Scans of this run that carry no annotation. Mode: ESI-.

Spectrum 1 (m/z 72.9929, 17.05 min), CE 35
Product m/z: 58.2343 59.7544 68.9601
relative abundance: 970 999 926

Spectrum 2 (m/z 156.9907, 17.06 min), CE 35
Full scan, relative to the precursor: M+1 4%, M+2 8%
Product m/z: 59.0135
relative abundance: 999

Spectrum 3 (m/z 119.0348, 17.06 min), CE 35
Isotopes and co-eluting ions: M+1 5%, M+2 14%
Product m/z: 59.0135
relative abundance: 999

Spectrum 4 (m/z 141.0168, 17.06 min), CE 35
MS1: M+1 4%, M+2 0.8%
Product m/z: 59.0135 78.9184
relative abundance: 999 18

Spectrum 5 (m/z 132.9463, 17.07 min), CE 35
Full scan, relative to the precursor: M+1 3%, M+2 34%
Product m/z: 51.5519 59.0136 63.2438 66.1718 71.8084 72.6873 78.9913 101.2496 101.4260
relative abundance: 163 999 188 167 182 163 180 197 161

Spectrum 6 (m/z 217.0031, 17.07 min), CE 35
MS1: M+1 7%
Product m/z: 59.0135 158.1294 174.9916 217.0025
relative abundance: 999 52 254 75

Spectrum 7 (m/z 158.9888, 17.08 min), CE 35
Product m/z: 59.0135 60.0168 61.0176 119.9557
relative abundance: 999 26 50 16

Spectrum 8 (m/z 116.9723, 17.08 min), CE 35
Product m/z: 59.0133 73.0290 75.0083 99.9253
relative abundance: 999 983 372 659

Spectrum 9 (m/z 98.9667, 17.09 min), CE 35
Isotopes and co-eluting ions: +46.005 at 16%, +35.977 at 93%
Product m/z: 52.1238 59.0133 60.9926 67.0852 95.1696
relative abundance: 237 345 999 295 254

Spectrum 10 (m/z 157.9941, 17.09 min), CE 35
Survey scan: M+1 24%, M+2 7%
Product m/z: 59.0135 60.0168 84.0516 103.0144 140.9988
relative abundance: 999 285 21 27 23

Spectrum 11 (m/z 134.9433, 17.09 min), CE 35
Product m/z: 59.0133 78.8755 88.0111 95.9536 99.9252 112.9348 114.9080 120.0919 123.0727
relative abundance: 999 304 337 303 825 303 351 318 310

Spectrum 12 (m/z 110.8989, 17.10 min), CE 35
Product m/z: 58.0375 63.4879 65.2920 67.5061 69.2972 76.1807 84.2126 84.3869 87.1893 100.4282 105.9501
relative abundance: 947 924 999 895 859 925 792 867 835 967 965

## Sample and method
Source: Vibrio cholerae
MS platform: Thermo Fusion Orbitrap
Sample: strain: N16961 background; method: hilic neg; material: bacterial cells; genotype: wild type; sample source: Bacterial origin
Project: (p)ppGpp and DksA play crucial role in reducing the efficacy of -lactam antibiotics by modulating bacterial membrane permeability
